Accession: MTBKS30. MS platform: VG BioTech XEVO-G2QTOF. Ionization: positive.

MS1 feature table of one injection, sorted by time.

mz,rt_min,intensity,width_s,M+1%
141.984,9.31,3.4e2,3,-
102.034,9.31,1.6e2,4,-
85.075,9.32,1.5e2,3,-
163.035,9.32,1.3e2,3,-
284.335,9.32,1.2e2,2,-
256.911,9.32,1.6e2,2,-
171.147,9.32,1.3e2,1,-
112.519,9.33,3.9e2,6,-
115.964,9.33,1.7e2,4,-
171.154,9.33,1.2e2,2,-
188.957,9.33,2.6e2,2,-
156.989,9.33,2.4e2,2,-
109.522,9.33,1.6e2,1,-
143.960,9.33,1.3e2,6,-
140.989,9.34,1.2e2,3,-
113.013,9.34,1.4e2,2,-
286.912,9.34,1.3e2,2,-
297.234,9.34,1.2e2,2,-
267.170,9.34,2.8e2,6,-
326.377,9.34,2.3e2,3,-
171.144,9.34,1.3e2,1,-
293.210,9.34,1.3e2,1,-
91.506,9.35,2.1e2,2,-
186.985,9.36,2.7e2,2,-
158.958,9.36,2.7e2,2,-
182.964,9.36,1.8e2,2,-
163.037,9.36,1.6e2,5,-
171.151,9.36,2.0e2,1,-
85.078,9.36,1.5e2,2,-
169.975,9.36,1.2e2,4,-
114.017,9.37,1.2e2,1,-
91.502,9.37,2.7e2,2,-
190.955,9.37,2.5e2,4,-
165.986,9.38,1.9e2,1,-
326.379,9.38,1.5e2,2,-
143.956,9.38,1.3e2,2,-
142.988,9.39,2.2e2,2,-
281.252,9.39,1.6e2,2,-
128.951,9.40,1.4e2,2,-
85.076,9.40,1.2e2,1,-
